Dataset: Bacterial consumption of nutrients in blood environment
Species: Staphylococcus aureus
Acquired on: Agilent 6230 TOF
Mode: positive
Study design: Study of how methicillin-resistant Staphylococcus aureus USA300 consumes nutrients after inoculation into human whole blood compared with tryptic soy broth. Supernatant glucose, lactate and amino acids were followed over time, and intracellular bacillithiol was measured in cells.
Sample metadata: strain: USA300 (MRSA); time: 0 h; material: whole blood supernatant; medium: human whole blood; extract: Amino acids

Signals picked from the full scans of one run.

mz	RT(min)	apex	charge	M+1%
279.129	22.98	1.5e4	-	-
248.080	22.99	1.2e4	-	-
232.102	23.01	1.5e4	-	-
199.085	23.01	1.2e4	-	-
272.104	23.01	1.0e4	-	-
268.126	23.01	9.9e3	-	-
233.079	23.06	1.6e4	-	-
182.991	23.06	1.3e4	-	-
337.055	23.06	1.0e4	-	-
277.129	23.08	1.1e4	-	-
205.059	23.09	1.6e4	-	-
297.157	23.09	1.4e4	-	-
291.106	23.09	1.1e4	-	-
216.090	23.09	9.2e3	-	-
302.971	23.09	8.8e3	-	-
76.035	23.11	2.2e4	-	-
248.084	23.11	1.3e4	-	-
281.136	23.11	1.3e4	-	-
280.159	23.11	1.2e4	-	-
240.126	23.11	1.1e4	-	-
316.977	23.11	7.8e3	-	-
127.044	23.13	4.0e4	-	-
319.139	23.13	8.9e3	-	-
212.103	23.13	8.8e3	-	-
315.033	23.14	8.6e3	-	-
327.075	23.16	1.0e4	-	-
172.088	23.16	1.0e4	-	-
252.988	23.16	7.9e3	-	-
262.094	23.18	1.2e4	-	-
296.159	23.19	1.0e4	-	-
232.151	23.19	9.2e3	-	-
127.068	23.21	3.5e4	-	-
234.113	23.21	1.5e4	-	-
327.144	23.21	1.3e4	-	-
254.113	23.21	9.1e3	-	-
233.086	23.23	1.5e4	-	-
224.106	23.23	8.3e3	-	-
209.183	23.23	8.2e3	-	-
266.108	23.23	8.1e3	-	-
127.032	23.24	4.0e4	-	-
263.093	23.24	2.0e4	-	-
254.118	23.24	9.7e3	-	-
176.137	23.24	7.9e3	-	-
310.198	23.26	1.3e4	-	-
273.077	23.28	1.0e4	-	-
235.123	23.29	2.0e4	-	-
319.142	23.29	8.4e3	-	-
311.029	23.31	1.4e4	-	-
200.032	23.31	1.3e4	-	-
315.025	23.31	9.1e3	-	-
216.086	23.33	9.1e3	-	-
273.086	23.34	1.0e4	-	-
159.004	23.36	1.5e4	-	-
313.998	23.36	1.2e4	-	-
321.029	23.36	8.0e3	-	-
287.094	23.38	1.3e4	-	-
241.100	23.39	3.7e4	-	-
236.114	23.39	1.1e4	-	-
182.993	23.41	1.3e4	-	-
142.069	23.41	1.1e4	-	-
240.123	23.41	1.1e4	-	-
248.086	23.43	1.3e4	-	-
277.134	23.44	1.3e4	-	-
171.090	23.46	1.9e4	-	-
232.102	23.49	1.6e4	-	-
232.151	23.49	1.0e4	-	-
272.101	23.51	1.1e4	-	-
219.125	23.51	8.2e3	-	-
280.158	23.53	1.1e4	-	-
204.124	23.53	1.0e4	-	-
236.117	23.56	1.2e4	-	-
224.107	23.56	8.3e3	-	-
127.068	23.58	3.2e4	-	-
203.062	23.58	1.9e4	-	-
232.106	23.58	1.6e4	-	-
254.116	23.58	9.3e3	-	-
329.157	23.58	8.2e3	-	-
235.119	23.59	2.0e4	-	-
233.082	23.59	1.5e4	-	-
276.089	23.59	9.0e3	-	-
248.082	23.61	1.3e4	-	-
176.042	23.64	8.9e3	-	-
263.095	23.66	1.9e4	-	-
302.970	23.66	9.2e3	-	-
234.115	23.68	1.5e4	-	-
235.124	23.69	1.9e4	-	-
310.198	23.69	1.5e4	-	-
279.128	23.71	1.4e4	-	-
327.146	23.71	1.3e4	-	-
224.109	23.73	8.9e3	-	-
293.134	23.78	3.0e4	-	-
159.007	23.79	1.5e4	-	-
270.117	23.79	1.3e4	-	-
199.082	23.83	1.0e4	-	-
112.551	23.84	1.3e4	-	-
142.073	23.84	1.1e4	-	-
337.047	23.84	9.2e3	-	-
272.098	23.89	1.0e4	-	-
